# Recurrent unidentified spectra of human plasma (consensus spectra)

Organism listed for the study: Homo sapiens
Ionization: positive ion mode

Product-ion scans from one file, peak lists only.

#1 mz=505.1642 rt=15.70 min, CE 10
(505.1640 999)

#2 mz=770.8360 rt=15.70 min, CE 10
(770.8347 999)
(771.3360 676)

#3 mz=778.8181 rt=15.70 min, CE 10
(778.2999 69)
(778.8175 999)

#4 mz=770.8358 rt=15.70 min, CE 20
(175.1190 9)
(445.2515 11)
(464.1390 5)
(636.1875 9)
(762.8172 7)
(770.8351 999)

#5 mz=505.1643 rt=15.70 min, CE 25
(87.0554 41)
(120.0808 310)
(358.0957 66)
(423.1173 46)
(432.1313 230)
(439.1374 44)
(453.1348 54)
(496.6513 114)
(497.1529 51)
(505.1641 999)

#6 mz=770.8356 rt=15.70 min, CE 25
(70.0653 7)
(175.1189 55)
(263.1392 8)
(445.2516 37)
(464.1390 20)
(636.1868 32)
(637.1902 7)
(761.8279 11)
(762.3304 11)
(770.8350 999)

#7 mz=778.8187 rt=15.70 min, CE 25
(175.1190 69)
(445.2516 40)
(472.2188 58)
(558.2430 55)
(652.1519 47)
(760.8073 37)
(769.8122 231)
(770.3129 169)
(770.8133 61)
(778.8176 999)

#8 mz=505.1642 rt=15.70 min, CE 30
(87.0554 119)
(120.0808 999)
(121.0841 68)
(166.0863 82)
(358.0956 251)
(423.1167 99)
(432.1313 228)
(439.1373 78)
(496.6508 65)
(505.1641 258)

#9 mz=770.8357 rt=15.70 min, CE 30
(70.0653 37)
(72.0809 43)
(112.0870 29)
(175.1189 205)
(295.1037 33)
(445.2516 96)
(464.1385 54)
(636.1869 96)
(761.8285 32)
(770.8348 999)

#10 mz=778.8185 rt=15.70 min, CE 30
(175.1189 667)
(445.2515 295)
(472.2187 564)
(472.7202 210)
(521.2190 196)
(558.2430 242)
(760.8066 204)
(769.8119 591)
(770.3127 446)
(778.8174 999)

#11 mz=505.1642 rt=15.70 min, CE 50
(70.0287 22)
(84.0444 28)
(87.0553 98)
(88.0393 40)
(102.0549 38)
(103.0542 30)
(120.0807 999)
(121.0841 71)
(242.0609 26)
(382.0673 30)

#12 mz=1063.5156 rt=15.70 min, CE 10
(178.2318 17)
(1063.5151 999)

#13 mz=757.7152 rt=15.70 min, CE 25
(70.0647 493)
(72.0804 67)
(110.0709 134)
(184.0728 48)
(263.1386 999)
(264.1421 142)
(421.7002 51)
(464.2135 74)
(527.7401 68)
(655.3881 60)

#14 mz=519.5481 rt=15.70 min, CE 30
(60.0445 233)
(86.0965 619)
(169.0607 555)
(175.1189 438)
(327.0809 206)
(388.2300 206)
(442.6584 215)
(445.2515 999)
(446.2543 182)
(519.5474 465)

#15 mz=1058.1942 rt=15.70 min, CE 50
(70.0656 895)
(84.0449 485)
(84.0813 437)
(86.0969 999)
(101.0714 324)
(102.0554 380)
(110.0717 707)
(129.1026 337)
(173.0924 424)
(201.0874 463)

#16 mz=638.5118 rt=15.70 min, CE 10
(539.2619 15)
(635.7118 20)
(638.5123 999)

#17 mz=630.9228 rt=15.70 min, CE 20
(86.0967 127)
(102.0552 162)
(155.0817 128)
(173.0923 822)
(201.0871 999)
(593.8331 126)
(600.8318 124)
(627.5212 113)
(627.7216 126)
(630.9229 562)

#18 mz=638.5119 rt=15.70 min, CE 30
(84.0447 103)
(86.0967 671)
(101.0712 95)
(102.0552 406)
(131.1181 137)
(155.0817 260)
(173.0923 999)
(201.0871 696)
(215.1391 77)
(242.1500 139)

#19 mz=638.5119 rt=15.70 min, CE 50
(70.0654 498)
(84.0447 591)
(84.0811 200)
(86.0967 999)
(101.0712 202)
(102.0552 627)
(110.0715 441)
(155.0817 170)
(173.0923 371)
(201.0871 145)

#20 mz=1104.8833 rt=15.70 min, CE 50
(70.0658 677)
(84.0451 408)
(84.0815 429)
(86.0971 900)
(101.0716 287)
(102.0556 304)
(110.0719 999)
(129.1028 342)
(173.0926 339)
(201.0875 422)

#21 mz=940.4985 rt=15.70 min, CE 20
(72.0809 147)
(101.0710 109)
(173.1284 463)
(201.1233 999)
(228.1343 723)
(300.1916 506)
(317.2183 172)
(428.2501 627)
(429.2533 117)
(914.1782 122)

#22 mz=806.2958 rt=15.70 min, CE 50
(70.0293 122)
(84.0450 211)
(87.0559 96)
(88.0400 85)
(102.0555 104)
(103.0549 52)
(120.0814 999)
(177.1027 95)
(185.0562 66)
(195.0406 45)

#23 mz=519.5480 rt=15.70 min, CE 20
(169.0607 31)
(175.1187 30)
(178.2312 27)
(264.2685 34)
(445.2510 104)
(446.2543 26)
(492.1734 41)
(502.4981 44)
(503.3045 67)
(519.5473 999)

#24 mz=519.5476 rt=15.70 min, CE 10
(518.4917 5)
(518.6161 18)
(518.7297 12)
(519.1168 15)
(519.2281 17)
(519.5473 999)
(519.8816 747)

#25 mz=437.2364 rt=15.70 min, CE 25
(323.8154 32)
(323.9585 43)
(342.8336 35)
(346.0610 44)
(355.7993 49)
(370.8135 80)
(388.8235 36)
(396.7918 49)
(414.8009 153)
(437.2355 999)

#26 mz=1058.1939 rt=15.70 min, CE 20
(437.1812 67)
(593.2563 30)
(1020.1824 16)
(1020.5177 22)
(1036.8597 45)
(1037.1923 92)
(1037.5284 84)
(1037.8647 47)
(1053.1862 16)
(1058.1930 999)

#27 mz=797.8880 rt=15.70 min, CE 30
(86.0969 478)
(102.0554 157)
(155.0819 143)
(173.0924 692)
(201.0873 999)
(202.0910 80)
(242.1502 126)
(314.1712 118)
(481.7160 83)
(797.8896 129)

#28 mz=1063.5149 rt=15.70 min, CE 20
(437.1809 37)
(548.2133 64)
(1025.5061 67)
(1025.8402 80)
(1042.5164 91)
(1042.8491 64)
(1057.8446 134)
(1058.1761 129)
(1058.5109 85)
(1063.5137 999)

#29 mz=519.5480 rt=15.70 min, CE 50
(60.0444 327)
(70.0651 587)
(72.0807 885)
(86.0964 999)
(99.0553 396)
(120.0807 653)
(127.0501 297)
(158.0923 307)
(169.0607 486)
(175.1188 506)

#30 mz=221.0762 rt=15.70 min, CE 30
(56.9648 516)
(84.9598 480)
(90.9767 773)
(114.9715 599)
(116.0019 647)
(134.0125 999)
(174.9850 769)
(175.0278 264)
(198.0007 429)
(221.0761 605)
